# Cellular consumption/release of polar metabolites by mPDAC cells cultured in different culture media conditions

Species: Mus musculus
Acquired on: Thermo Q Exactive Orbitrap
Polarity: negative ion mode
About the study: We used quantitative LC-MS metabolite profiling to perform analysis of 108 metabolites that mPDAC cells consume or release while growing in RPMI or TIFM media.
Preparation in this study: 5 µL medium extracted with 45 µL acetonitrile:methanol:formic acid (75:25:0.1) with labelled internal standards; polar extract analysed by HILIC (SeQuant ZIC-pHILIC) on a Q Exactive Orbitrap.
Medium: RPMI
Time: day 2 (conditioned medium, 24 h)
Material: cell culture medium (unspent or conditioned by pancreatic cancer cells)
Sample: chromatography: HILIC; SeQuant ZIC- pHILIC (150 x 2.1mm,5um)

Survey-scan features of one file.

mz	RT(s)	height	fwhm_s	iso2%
188.443	120	1.4e5	7	-
264.922	120	1.3e5	12	-
260.953	120	1.3e5	9	-
184.705	120	1.2e5	17	-
115.938	120	1.2e5	8	-
315.139	120	1.2e5	9	-
97.989	120	1.1e5	16	-
74.175	120	1.1e5	12	-
638.236	120	1.0e5	13	-
98.818	120	9.4e4	12	-
74.197	120	9.1e4	9	-
160.567	120	8.8e4	8	-
98.940	120	8.3e4	9	-
335.010	122	1.9e5	8	-
355.269	122	1.5e5	21	-
327.236	122	1.5e5	16	-
158.589	122	1.2e5	19	-
94.773	122	1.1e5	20	-
87.592	122	1.1e5	10	-
109.795	122	1.0e5	22	-
484.933	122	1.0e5	7	-
91.041	122	9.9e4	10	-
74.844	122	9.2e4	21	-
85.170	122	9.1e4	14	-
74.216	122	7.5e4	17	-
294.404	123	1.3e5	19	-
389.240	123	1.1e5	15	-
133.056	123	1.1e5	12	-
708.597	123	9.6e4	13	-
93.443	123	7.7e4	13	-
115.920	123	7.4e4	9	-
271.289	124	2.2e5	16	-
253.219	124	1.7e5	12	-
259.101	124	1.7e5	9	-
255.108	124	1.3e5	10	-
586.763	124	1.3e5	9	-
159.448	124	1.1e5	10	-
413.200	125	1.7e5	15	-
154.088	125	7.9e4	18	-
859.700	125	7.0e4	8	-
199.172	126	1.8e5	15	-
362.175	126	1.1e5	9	-
279.235	126	1.0e5	5	-
499.359	127	1.5e5	15	-
248.584	127	1.2e5	8	-
269.141	127	1.0e5	10	-
299.262	127	9.6e4	5	-
188.431	127	7.9e4	6	-
98.793	127	7.0e4	13	-
250.853	127	6.2e4	11	-
541.271	127	5.9e4	11	-
270.254	127	5.8e4	13	-
166.923	127	5.7e4	9	-
143.302	127	4.5e4	6	-
119.313	129	6.6e4	8	-
98.801	129	6.6e4	9	-
791.561	129	6.4e4	16	-
373.299	129	6.0e4	11	-
121.884	129	5.0e4	9	-
171.140	130	1.4e5	15	-
544.352	130	9.8e4	11	-
159.568	130	8.3e4	13	-
183.969	130	8.3e4	245	-
221.157	130	6.6e4	9	-
796.627	130	6.2e4	11	-
451.258	131	1.5e5	34	-
96.010	131	1.3e5	22	-
334.904	131	8.5e4	8	-
290.999	131	7.8e4	9	-
181.055	131	7.1e4	6	-
785.645	131	7.1e4	8	-
332.908	131	5.6e4	8	-
227.529	131	5.1e4	11	-
608.033	131	5.0e4	9	-
99.418	131	4.7e4	9	-
80.141	131	4.6e4	8	-
255.201	132	8.5e4	11	-
556.330	132	8.5e4	16	-
255.276	133	8.3e4	15	-
201.024	133	5.8e4	8	-
137.992	133	3.6e4	8	-
219.068	134	2.1e5	11	-
255.257	134	6.5e4	12	-
137.988	134	4.7e4	7	-
155.718	134	2.6e4	14	-
403.310	136	4.1e4	9	-
417.271	136	3.0e4	12	-
708.597	137	4.4e4	13	-
904.695	137	3.5e4	12	-
240.145	137	3.2e4	15	-
539.255	138	6.5e4	18	-
85.013	138	4.3e4	54	-
403.023	138	4.1e4	9	-
137.942	138	3.6e4	13	-
463.784	138	3.5e4	5	-
105.001	139	8.2e4	291	-
401.311	139	5.2e4	6	-
80.966	139	4.1e4	21	-
137.949	139	3.1e4	9	-
136.087	139	2.7e4	11	-
74.201	139	2.4e4	11	-
107.594	139	2.3e4	21	-
74.215	139	2.1e4	20	-
143.109	140	2.0e5	13	-
80.012	140	1.2e5	256	-
448.310	140	9.0e4	13	-
136.045	140	4.2e4	13	-
662.389	140	3.5e4	8	-
224.267	140	2.6e4	8	-
277.020	141	2.0e5	9	-
511.224	141	9.9e4	22	-
211.099	141	4.5e4	17	-
667.959	141	3.9e4	7	-
159.565	141	3.8e4	7	-
201.115	141	3.5e4	7	-
273.129	141	3.3e4	13	-
351.036	143	1.8e5	11	-
242.178	143	7.0e4	7	-
427.265	143	3.2e4	12	-
282.101	143	3.0e4	7	-
454.284	143	2.6e4	12	-
132.869	143	2.6e4	21	-
235.183	143	1.9e4	9	-
159.086	144	1.4e5	8	-
164.979	144	4.9e4	11	-
244.966	144	4.3e4	54	-
142.918	144	3.3e4	41	-
449.313	144	3.2e4	12	-
225.009	144	3.0e4	9	-
137.968	144	2.3e4	51	-
156.068	145	7.9e4	13	-
177.093	145	2.5e4	23	-
143.072	146	3.4e4	19	-
475.272	146	2.9e4	10	-
487.277	146	2.7e4	8	-
129.093	147	9.3e4	10	-
222.985	147	1.9e4	8	-
285.128	149	6.7e4	6	-
115.004	149	4.1e4	10	-
171.104	149	3.1e4	14	-
553.745	149	2.8e4	8	-
333.114	149	2.4e4	7	-
423.941	149	2.3e4	26	-
207.014	150	2.0e5	10	-
190.146	150	5.0e4	6	-
215.094	150	3.2e4	7	-
372.159	150	3.0e4	6	-
178.052	150	2.3e4	7	-
115.077	151	1.3e5	8	-
135.077	151	4.1e4	7	-
192.947	151	3.9e4	8	-
149.062	151	3.7e4	7	-
638.038	151	3.7e4	23	-
140.920	151	3.6e4	42	-
172.072	151	3.6e4	8	-
144.963	151	3.2e4	10	-
77.684	151	3.0e4	5	-
662.397	151	2.5e4	11	-
147.031	151	2.1e4	36	-
300.123	151	2.0e4	10	-
159.511	152	3.6e4	6	-
185.029	152	3.0e4	6	-
184.063	153	4.2e4	19	-
129.050	153	4.0e4	10	-
80.917	153	3.7e4	44	-
226.020	153	3.3e4	12	-
201.115	153	3.2e4	24	-
145.050	155	5.0e4	12	-
411.093	155	3.7e4	34	-
87.046	155	2.5e4	45	-
128.073	156	3.5e4	16	-
201.079	156	2.0e4	25	-
114.020	156	2.0e4	12	-
112.986	157	4.0e4	14	-
196.912	157	3.8e4	28	-
118.928	157	3.0e4	50	-
199.063	157	2.0e4	13	-
105.990	157	2.0e4	23	-
117.930	158	1.2e5	58	-
135.046	158	5.5e4	15	-
199.009	158	4.3e4	18	-
78.919	158	3.7e4	24	-
104.004	158	2.6e4	16	-
204.915	158	2.2e4	14	-
173.959	159	1.0e5	39	-
174.956	159	7.8e4	34	-
154.949	159	7.7e4	39	-
213.965	159	5.8e4	11	-
210.933	159	5.1e4	41	-
114.935	159	4.8e4	51	-
81.046	159	2.1e4	33	-
286.914	159	1.9e4	30	-
239.999	161	2.9e4	13	-
398.876	161	2.7e4	40	-
164.892	161	2.5e4	11	-
242.105	161	2.4e4	22	-
191.021	161	2.2e4	29	-
195.090	161	1.9e4	12	-
208.936	162	1.3e5	35	-
162.895	162	4.8e4	13	-
